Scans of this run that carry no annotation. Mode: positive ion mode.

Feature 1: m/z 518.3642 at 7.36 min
283.2631	100
284.2642	24
293.6821	11
501.3347	14
509.8443	46
510.3501	39
510.8456	23
512.3242	93
512.8264	28
518.3594	91

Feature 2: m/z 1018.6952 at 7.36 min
111.0453	16
155.0704	9
201.1161	9
283.2617	66
284.2659	13
851.5902	9
852.5501	15
855.0200	9
1001.6445	11
1018.6917	100

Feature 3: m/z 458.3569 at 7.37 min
112.9668	8
168.9915	9
296.1883	9
311.2593	8
313.2705	26
349.2350	8
425.3581	10
433.1802	13
456.4082	9
458.3520	100

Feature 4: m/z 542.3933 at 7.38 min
133.0845	8
177.1091	7
283.2630	100
284.2616	17
311.2955	12
533.8743	18
534.3734	14
536.3526	14
536.8461	9
542.3891	66

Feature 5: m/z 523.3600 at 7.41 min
133.0857	22
283.2624	100
284.2663	56
511.8624	32
512.3638	21
514.3415	27
520.3740	36
520.8786	46
521.3793	18
523.3550	46

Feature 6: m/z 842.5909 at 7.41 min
129.0626	5
283.2627	81
284.2672	29
285.2706	6
311.2942	6
825.5537	20
826.5548	12
827.5579	4
839.4839	4
842.5821	100

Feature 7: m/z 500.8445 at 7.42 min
239.2365	6
283.2620	100
284.2638	24
489.8466	17
490.3520	12
492.3253	14
492.8289	7
498.3631	32
498.8680	11
500.8388	67

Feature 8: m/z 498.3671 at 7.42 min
262.1382	6
283.2631	100
284.2667	29
311.2927	10
489.8520	32
490.3522	10
490.8435	11
492.3267	27
492.8296	22
498.3625	30

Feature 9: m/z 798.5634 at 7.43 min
133.0851	9
283.2619	54
284.2664	10
311.2929	10
781.5284	13
782.5319	16
783.5253	5
794.5660	10
795.5649	11
798.5542	100

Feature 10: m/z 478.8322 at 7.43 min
247.2335	9
283.2616	100
284.2643	34
467.8362	13
468.3323	22
469.3341	16
470.3108	47
470.8128	12
471.3205	14
476.3527	21

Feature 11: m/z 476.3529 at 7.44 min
133.0846	15
239.2411	14
283.2617	100
284.2651	18
467.8356	39
468.3391	22
470.3170	37
470.8097	18
471.3211	14
476.3480	43

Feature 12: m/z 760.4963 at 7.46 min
270.7051	21
311.2932	100
331.6753	25
335.2733	21
503.2460	21
753.0039	30
753.4957	21
754.0074	33
755.9772	24
758.4336	21

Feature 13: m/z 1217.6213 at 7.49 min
201.1100	7
401.2070	6
425.8502	7
641.3165	8
745.3464	7
895.4525	9
896.4696	6
1213.6501	16
1214.6642	9
1217.6075	100

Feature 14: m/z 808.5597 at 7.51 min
283.2655	7
284.2765	6
311.2946	10
428.2413	5
551.3091	8
804.5853	24
805.5336	6
805.5889	16
806.0308	7
808.5479	100

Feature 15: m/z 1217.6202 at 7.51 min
105.0306	10
137.0973	10
178.0922	9
377.1982	11
545.2222	12
567.2172	9
895.4553	15
1000.5031	9
1214.6553	12
1217.6101	100

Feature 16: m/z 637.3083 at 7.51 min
141.0691	8
163.0171	10
175.0145	7
240.0434	9
301.8608	8
337.0236	33
393.0811	8
581.2400	31
582.2458	15
637.3024	100

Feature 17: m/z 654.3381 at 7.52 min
311.2933	17
315.2427	9
337.0222	44
337.1047	26
393.0815	14
394.0872	10
637.3038	100
638.3071	58
639.3118	11
651.4566	8

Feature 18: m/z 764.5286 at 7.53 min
175.0829	8
178.1054	9
283.2625	14
284.2614	12
311.2946	11
507.2701	9
522.8254	9
744.5576	11
753.3121	9
764.5200	100

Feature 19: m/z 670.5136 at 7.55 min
177.1064	8
221.1417	8
283.2633	100
284.2657	22
285.2682	11
415.3410	11
653.4841	38
654.4861	15
655.4914	12
670.5078	97

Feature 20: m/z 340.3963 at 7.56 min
95.0868	7
105.0347	8
107.9666	7
135.1187	12
163.0727	14
199.9644	7
310.8665	8
327.6754	7
338.1071	25
340.3944	100

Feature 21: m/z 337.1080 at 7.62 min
111.0792	5
142.1241	5
179.1788	5
219.2063	5
257.2457	6
294.2305	5
321.1295	5
331.2119	7
335.1894	5
337.1030	100

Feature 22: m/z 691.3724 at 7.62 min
239.0831	12
265.1024	11
280.1913	8
413.2943	10
527.3918	10
571.4189	36
572.4221	12
590.4308	14
689.4715	11
691.3641	100

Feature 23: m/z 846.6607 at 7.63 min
115.1116	76
173.1538	100
227.1242	49
231.1973	58
233.1728	69
331.2159	51
551.4379	76
569.4430	85
807.9903	60
829.6345	53

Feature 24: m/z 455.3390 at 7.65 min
114.0916	85
133.9725	54
141.1126	100
147.0511	56
278.1450	56
285.2746	78
326.1692	61
337.1542	56
435.3718	63
453.3143	88

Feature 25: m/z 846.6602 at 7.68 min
117.0927	7
133.0857	7
191.1679	7
231.1984	10
289.2346	13
347.2865	7
451.9547	7
807.9863	11
829.6169	9
846.6476	100

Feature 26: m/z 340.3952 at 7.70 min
105.0375	5
116.9851	6
163.0701	8
189.0927	5
254.8089	6
305.6828	5
325.2794	5
326.3452	5
338.1066	14
340.3921	100

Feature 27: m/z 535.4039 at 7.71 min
133.0868	9
259.1338	9
455.1653	11
526.8889	36
527.3868	47
527.8887	12
529.3666	17
529.8666	12
532.7321	9
535.3992	100

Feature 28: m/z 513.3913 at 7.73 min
133.0851	11
384.7330	9
504.8705	57
505.3755	31
505.8748	19
507.3482	26
507.8491	25
509.8866	10
510.3866	13
513.3846	100

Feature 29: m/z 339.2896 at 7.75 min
137.1321	4
149.1368	3
167.0354	3
191.0043	3
198.1356	3
199.0377	3
203.0123	2
321.1990	3
337.1054	37
339.2863	100

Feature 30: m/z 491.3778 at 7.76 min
188.1070	11
317.6972	14
333.1942	11
370.7334	18
482.8611	100
483.3592	59
483.8593	27
485.3385	37
485.8376	26
491.3734	67

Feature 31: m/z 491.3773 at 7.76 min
133.0860	31
232.1254	19
370.7328	14
373.2045	16
482.8578	95
483.3605	60
483.8618	25
485.3337	40
485.8393	24
491.3743	100

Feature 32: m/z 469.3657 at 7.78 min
225.2704	11
285.2760	10
460.8446	100
461.3468	53
461.8436	21
463.3262	67
463.8224	13
464.3283	28
467.3589	12
467.4161	12

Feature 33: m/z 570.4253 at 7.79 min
109.1043	10
133.0842	11
270.1296	9
298.1690	9
561.9142	23
562.4061	27
567.2697	21
567.4346	12
568.4382	16
570.4210	100

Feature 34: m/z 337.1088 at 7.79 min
151.1465	100
163.1449	95
273.8841	95
293.8863	95
297.3113	86
303.3062	86

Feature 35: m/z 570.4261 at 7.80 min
311.2908	15
539.4990	20
540.0062	12
561.2945	11
561.9073	35
562.4067	18
562.9185	11
564.3839	13
568.4467	18
570.4205	100

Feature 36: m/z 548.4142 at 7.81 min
184.9680	10
351.9708	11
406.2477	10
481.2465	10
539.4944	12
539.8940	41
540.3922	30
540.9012	12
542.3714	16
548.4075	100

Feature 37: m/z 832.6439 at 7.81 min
153.1599	3
177.1143	5
221.1339	4
357.3287	3
367.4108	4
372.9037	4
766.7568	3
815.6074	12
816.5975	6
832.6349	100

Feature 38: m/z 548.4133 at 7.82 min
133.0843	20
298.2700	10
437.2449	14
537.4922	13
539.8962	29
540.3945	17
540.8952	13
542.3707	34
542.8790	19
548.4078	100

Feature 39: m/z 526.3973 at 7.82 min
111.0834	12
485.2526	13
517.8821	72
518.3831	50
518.8865	14
520.3608	37
520.8576	12
523.3600	88
524.3618	44
526.3935	100

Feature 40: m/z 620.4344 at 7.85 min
181.0975	7
284.2227	7
311.2934	63
312.2964	13
313.2936	8
313.8675	8
612.4244	10
612.9184	15
618.4143	8
620.4301	100

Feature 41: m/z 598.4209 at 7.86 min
133.0851	22
311.2929	98
312.2969	40
589.8979	12
590.4032	24
590.9050	11
592.3820	10
592.8735	10
596.4445	11
598.4176	100

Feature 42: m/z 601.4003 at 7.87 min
99.0425	21
311.2946	97
312.2972	44
589.9036	28
592.3889	15
592.8888	15
598.4117	100
598.9120	69
599.4173	44
601.3920	89

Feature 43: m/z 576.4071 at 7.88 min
155.0679	6
243.0963	6
262.2625	5
311.2935	100
312.2976	17
567.8893	24
568.3904	18
568.8984	6
570.8687	7
576.4016	100

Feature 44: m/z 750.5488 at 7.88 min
173.1543	18
272.2007	21
327.7628	15
347.2810	17
472.3020	13
743.0630	28
746.5903	16
747.1690	13
747.5900	15
750.5439	100

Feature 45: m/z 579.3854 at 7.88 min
311.2946	100
312.2999	33
567.8878	21
568.8950	17
569.8906	12
570.3637	18
576.4031	52
576.9026	49
577.4039	17
579.3804	59

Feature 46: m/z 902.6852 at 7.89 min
133.0885	6
153.1649	3
173.1530	9
289.2320	3
347.2809	5
885.6588	6
886.6559	3
887.6569	4
888.6634	4
902.6769	100

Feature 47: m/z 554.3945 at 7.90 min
133.0872	8
311.2939	100
312.2967	22
417.2398	7
545.8760	30
546.3759	17
546.8821	14
548.3538	17
548.8540	9
554.3893	69

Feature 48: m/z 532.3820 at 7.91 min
141.1115	10
311.2951	100
312.2980	32
523.8650	39
524.3636	52
524.8635	21
525.3710	11
526.3406	34
526.8428	28
532.3791	98

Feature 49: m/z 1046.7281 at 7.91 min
111.0457	3
133.0858	3
311.2942	100
312.2995	22
314.2972	3
417.3669	3
758.5374	3
834.4850	4
1029.6799	3
1046.7201	61

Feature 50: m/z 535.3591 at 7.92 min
311.2933	100
312.2941	30
523.8607	34
526.3422	25
526.8425	19
527.3344	22
532.3776	36
532.8811	33
533.3806	16
535.3572	56

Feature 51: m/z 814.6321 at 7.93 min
107.0862	3
112.1209	3
123.1189	3
141.1147	3
161.1186	3
285.7094	3
339.3145	4
797.6050	9
798.6011	9
814.6243	100

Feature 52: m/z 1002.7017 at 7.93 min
95.0859	3
129.0908	4
288.0632	3
311.2941	100
312.2970	29
365.1316	3
369.2346	4
985.6676	6
986.6634	4
1002.6938	94

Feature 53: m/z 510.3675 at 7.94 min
226.2086	9
252.1270	9
311.2962	100
449.7947	11
501.8484	41
502.3449	45
504.3311	28
504.8262	18
507.3557	15
510.3601	27

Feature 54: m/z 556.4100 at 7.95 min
111.0729	8
283.2615	8
311.2932	100
312.2971	29
313.2922	9
545.8672	14
547.8962	43
550.3645	10
550.8661	9
553.4483	8

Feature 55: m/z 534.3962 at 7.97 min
311.2932	100
312.2954	29
313.2884	9
333.1977	10
525.8769	40
526.3785	9
526.8770	19
531.4171	16
532.4153	12
534.3901	57

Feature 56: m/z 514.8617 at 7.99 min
133.0853	23
311.2948	100
312.2956	29
313.3018	12
503.8643	22
504.3693	18
506.3362	20
506.8437	17
512.3771	42
512.8812	37

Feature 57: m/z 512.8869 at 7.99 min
311.2928	100
312.3016	22
377.2200	10
503.8629	43
504.3721	25
504.8783	16
506.3448	28
506.8513	37
507.3496	14
512.8815	30

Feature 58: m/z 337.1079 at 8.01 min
164.9196	4
219.9045	4
253.2466	4
255.0469	4
335.1737	4
335.2112	12
335.2585	9
337.1044	100

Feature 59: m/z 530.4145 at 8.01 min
132.0807	15
142.9430	14
254.1383	14
283.2666	26
328.3198	15
385.2710	17
405.3665	17
475.2964	17
528.4280	28
530.4116	100

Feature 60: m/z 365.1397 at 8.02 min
91.0544	6
149.0219	26
150.0224	11
151.0961	6
167.0353	5
210.1300	6
243.0992	5
346.9829	5
363.2451	9
365.1351	100

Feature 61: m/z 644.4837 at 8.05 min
223.1597	12
284.1724	11
295.1592	14
311.2921	10
343.2490	12
353.3075	10
624.5665	9
625.2523	9
641.5352	13
644.4758	100

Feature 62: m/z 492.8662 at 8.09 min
173.1516	35
214.1564	19
298.7381	13
481.8716	42
482.3719	30
482.8673	17
484.3504	44
484.8491	46
490.3864	16
492.8601	100

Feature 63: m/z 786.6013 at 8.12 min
311.2379	6
311.2932	100
312.2984	23
313.3006	9
354.2121	6
561.3647	6
769.5642	11
770.5590	10
784.3910	6
786.5939	59

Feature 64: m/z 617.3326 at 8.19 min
142.9407	10
238.8956	9
239.0847	13
274.9281	10
417.0663	9
497.3805	22
498.3723	10
513.3718	15
615.4430	75
617.3289	100

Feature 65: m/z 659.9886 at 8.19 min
124.0782	18
133.0848	21
243.1148	15
283.1476	14
427.7680	18
495.2722	22
551.3483	17
651.4715	17
651.9713	15
659.9790	100

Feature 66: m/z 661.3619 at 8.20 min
221.1353	6
239.0843	7
541.4080	14
542.4056	8
582.4964	6
650.9713	9
651.4681	7
652.4695	6
659.4808	15
661.3551	100

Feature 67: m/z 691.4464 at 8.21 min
97.1031	11
177.1169	11
205.0797	9
227.0763	8
269.7147	8
284.2678	10
313.2828	9
427.2828	10
483.3628	22
691.4370	100

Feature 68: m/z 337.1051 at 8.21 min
114.0236	6
151.1123	6
203.8856	7
205.1594	6
213.1467	6
335.2171	5
335.3022	6
337.1014	100

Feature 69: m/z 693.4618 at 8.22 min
97.1011	3
191.9025	4
229.1362	4
244.1700	4
287.1461	4
416.2372	6
533.3608	3
654.4680	5
691.4425	13
693.4534	100

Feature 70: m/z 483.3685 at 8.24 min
107.9686	7
123.9387	7
141.1162	9
149.0226	7
211.1428	8
235.1612	7
272.7861	9
290.8707	7
392.1266	11
483.3646	100

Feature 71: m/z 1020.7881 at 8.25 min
102.1029	4
173.1548	5
231.1974	4
251.1501	5
284.2594	4
290.2472	4
534.8171	5
565.3903	6
1005.7743	5
1020.7772	100

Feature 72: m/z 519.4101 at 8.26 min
115.1132	20
117.0919	21
173.1529	29
243.1740	18
510.8918	100
511.3932	58
511.8947	40
513.3698	36
513.8740	21
519.4044	93

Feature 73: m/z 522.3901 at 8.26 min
173.1501	47
243.1750	32
510.8906	75
511.3916	67
513.3670	70
513.8749	66
514.3746	31
519.3996	58
519.9072	68
522.3826	100

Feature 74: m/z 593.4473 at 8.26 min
113.0575	9
133.0858	30
152.1061	9
166.0577	9
221.1453	11
341.2073	9
584.9296	13
585.4230	23
591.3913	14
593.4393	100

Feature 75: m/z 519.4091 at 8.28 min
115.1127	16
173.1521	47
231.1939	14
269.7170	16
510.8920	100
511.3938	61
511.8918	22
513.3640	24
513.8719	16
519.4060	74

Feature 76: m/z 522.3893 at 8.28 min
115.1118	46
173.1535	55
231.1941	73
510.8916	100
511.3901	68
511.8911	59
513.3690	72
519.4031	92
519.9060	65
522.3837	93

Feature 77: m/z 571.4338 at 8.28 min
97.1069	8
117.9612	7
133.0883	10
155.1074	8
261.1313	8
299.1495	9
540.4981	10
562.9162	33
563.4158	22
571.4278	100

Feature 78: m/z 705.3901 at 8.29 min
129.9869	8
142.9501	10
239.0941	11
283.2581	11
360.1829	9
365.1450	15
409.2263	8
585.4308	31
586.4380	9
705.3806	100

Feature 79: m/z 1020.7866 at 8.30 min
115.0769	2
173.1549	5
231.1918	4
283.2617	3
289.2336	2
347.2796	2
447.3129	2
882.4835	2
1003.7659	5
1020.7768	100

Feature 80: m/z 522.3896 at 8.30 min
173.1532	35
243.1784	29
298.7375	26
510.8901	55
511.3928	61
511.8894	37
513.3692	57
513.8683	59
519.4056	45
522.3847	100

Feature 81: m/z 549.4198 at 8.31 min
115.9635	13
133.0861	24
177.1078	13
341.3073	12
377.2089	14
539.4993	12
540.9061	50
541.4028	35
541.9055	21
549.4172	100

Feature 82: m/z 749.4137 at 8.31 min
117.0905	9
169.0689	7
173.1625	11
243.1737	7
299.2445	8
629.4547	23
630.4643	18
631.4650	15
648.4689	8
749.4075	100

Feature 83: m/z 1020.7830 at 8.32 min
115.1121	3
173.1516	5
174.1553	3
231.1925	7
283.2584	4
289.2341	2
881.4857	3
882.4813	3
1003.7491	2
1020.7761	100

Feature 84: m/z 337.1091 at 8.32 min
95.0859	87
107.0841	79
109.0808	96
335.2219	100

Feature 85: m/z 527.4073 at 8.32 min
102.0647	14
133.0855	19
518.8892	50
519.3930	20
519.8914	18
521.3612	42
521.8600	21
524.3589	44
524.8604	27
527.4014	100

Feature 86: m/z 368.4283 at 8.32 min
92.0550	6
116.0643	7
211.0705	7
219.0179	6
309.2733	7
314.6848	6
352.3773	6
366.1391	27
366.4052	7
368.4231	100

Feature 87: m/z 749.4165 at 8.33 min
115.1110	9
233.1775	13
277.7206	10
283.2666	15
541.3890	9
588.9463	9
629.4582	29
649.4594	21
736.9539	9
749.4070	100

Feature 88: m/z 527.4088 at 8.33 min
133.0865	19
392.7462	22
393.2439	20
518.8916	100
519.3928	64
519.8867	31
521.3675	42
521.8660	22
524.3581	48
525.3671	25

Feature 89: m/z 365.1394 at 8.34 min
158.9615	6
363.1851	5
363.2154	5
365.1349	100

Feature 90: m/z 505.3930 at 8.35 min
133.0811	17
253.2879	11
341.3326	12
496.8735	100
497.3761	79
497.8768	15
499.3502	24
499.8560	12
500.3531	16
505.3898	87

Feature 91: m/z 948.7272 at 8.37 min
133.0883	3
222.1362	3
283.2682	3
293.2119	3
592.3583	3
891.8260	3
931.6989	7
932.6924	6
946.7124	3
948.7167	100

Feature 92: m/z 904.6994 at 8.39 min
97.9670	6
133.0839	7
326.1584	8
430.2800	6
668.5575	6
832.4589	8
887.6554	14
888.6681	11
902.2584	7
904.6882	100

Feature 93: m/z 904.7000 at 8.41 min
133.0836	6
219.1181	5
221.1298	5
310.9085	5
341.2406	5
431.3762	6
455.2310	5
859.8362	6
888.6690	7
904.6934	100

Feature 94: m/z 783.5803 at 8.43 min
298.7459	2
393.2960	100
393.6714	2
394.3012	20
395.3017	3
413.2648	38
414.2705	12
415.2719	4
781.0952	3

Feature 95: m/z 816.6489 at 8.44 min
151.1074	6
177.1116	7
227.1997	8
372.2435	6
385.3714	10
429.2387	17
430.2369	11
799.6140	19
800.6105	6
816.6395	100

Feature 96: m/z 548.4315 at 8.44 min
115.1115	13
173.1518	24
270.2203	13
298.7366	14
539.9127	75
540.4113	52
540.9213	32
542.3862	29
542.8918	25
548.4249	100

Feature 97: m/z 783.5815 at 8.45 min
145.0544	7
173.1519	10
207.9855	7
261.8258	7
269.7180	7
393.2948	100
394.2984	35
413.2637	51
414.2661	18
780.5765	12

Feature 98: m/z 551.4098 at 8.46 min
173.1524	39
539.9153	57
540.4126	51
540.9165	28
542.3900	29
542.8920	30
548.4230	44
548.9292	87
549.4254	19
551.4032	100

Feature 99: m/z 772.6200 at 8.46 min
133.0845	7
177.1129	4
221.1373	6
272.1921	3
341.3377	4
712.1661	3
755.5884	20
756.6008	9
770.5737	3
772.6138	100

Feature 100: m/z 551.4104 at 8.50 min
115.1121	15
173.1532	37
231.1930	18
539.9124	40
540.4116	45
542.3886	31
548.4256	69
548.9282	72
549.4297	31
551.4068	100

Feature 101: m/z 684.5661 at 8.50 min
133.0847	6
162.1282	6
283.1778	8
283.2600	12
341.3490	8
667.5344	42
668.5355	11
681.4453	6
682.5220	6
684.5597	100

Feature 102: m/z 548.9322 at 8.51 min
115.1130	22
173.1532	27
231.1944	18
269.7166	19
539.9126	92
540.4141	94
540.9153	30
542.3908	30
542.8904	45
548.9256	100

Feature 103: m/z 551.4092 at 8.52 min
173.1529	49
539.9105	51
540.4146	59
540.9201	34
542.3878	51
542.8925	31
548.4242	45
548.9277	52
549.4308	46
551.4056	100

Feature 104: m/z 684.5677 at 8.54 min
133.0826	9
177.1135	8
195.1050	6
283.2700	9
385.3597	11
415.2473	8
667.5321	20
668.5384	8
669.5306	7
684.5583	100

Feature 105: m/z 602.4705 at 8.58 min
107.9686	38
123.9453	21
155.0776	20
157.1245	23
311.3011	21
337.1029	20
427.7472	21
565.4327	22
599.9791	22
602.4678	100

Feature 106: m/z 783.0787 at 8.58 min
115.1120	14
117.0904	27
173.1491	16
231.1920	10
397.2851	10
445.3188	9
544.4233	10
780.5935	56
781.0928	100
783.0679	68

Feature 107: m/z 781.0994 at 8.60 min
173.1521	12
175.1301	14
231.1932	7
255.2279	6
371.2506	10
385.8058	7
413.2784	6
772.5848	9
779.5967	10
781.0966	100

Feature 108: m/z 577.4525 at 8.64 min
117.0905	10
173.1543	9
231.1947	9
568.9329	47
569.4348	33
569.9371	14
570.4394	9
571.4077	12
571.9121	9
577.4444	100

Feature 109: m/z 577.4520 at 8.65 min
115.1114	5
117.0892	5
173.1529	10
568.9337	28
569.4341	21
569.9337	8
570.4363	4
571.4141	8
571.9145	6
577.4465	100

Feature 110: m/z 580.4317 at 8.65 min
173.1521	24
568.9312	36
569.4349	30
569.9359	22
571.4121	19
571.9110	16
577.4456	73
577.9475	90
578.4501	33
580.4259	100

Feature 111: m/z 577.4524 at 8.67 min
115.1115	12
117.0914	6
173.1525	19
231.1951	7
568.9321	41
569.4344	31
569.9382	12
571.4136	9
571.9109	9
577.4465	100

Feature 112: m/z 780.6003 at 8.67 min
115.1115	17
117.0879	11
173.1548	27
231.1912	14
233.1702	8
365.1327	13
427.2952	8
437.3362	7
772.5795	7
780.5961	100

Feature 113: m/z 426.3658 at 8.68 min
135.1140	17
182.9939	15
232.1435	14
269.1861	15
310.2183	18
324.3333	21
391.2610	14
391.3751	14
407.3330	15
426.3643	100

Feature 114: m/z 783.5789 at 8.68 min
115.1114	11
173.1509	20
174.1589	9
231.1967	9
233.1754	16
313.2019	7
780.5930	91
781.0946	100
781.5972	32
783.5709	63

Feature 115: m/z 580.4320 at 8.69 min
115.1121	15
173.1532	33
568.9344	31
569.4356	37
571.4099	17
571.9144	15
577.4470	70
577.9487	83
578.4492	39
580.4260	100

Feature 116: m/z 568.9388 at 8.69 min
115.1102	29
173.1530	89
214.1522	20
231.1946	28
233.1742	32
243.1753	28
269.7153	27
272.1986	22
289.2375	30
568.9329	100

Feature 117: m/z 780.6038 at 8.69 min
115.1115	15
117.0905	7
173.1522	24
174.1554	5
185.1330	6
231.1949	6
233.1790	4
427.2953	4
772.0649	6
780.5949	100

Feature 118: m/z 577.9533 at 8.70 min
115.1114	13
117.0907	16
173.1529	19
269.7174	7
568.9333	47
569.4355	39
569.9381	17
571.4090	25
571.9104	8
577.9489	100

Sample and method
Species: Homo sapiens
Mass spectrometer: maXis
Study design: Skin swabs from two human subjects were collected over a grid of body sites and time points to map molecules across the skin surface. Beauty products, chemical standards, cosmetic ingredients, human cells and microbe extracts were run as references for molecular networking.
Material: skin swab
Project: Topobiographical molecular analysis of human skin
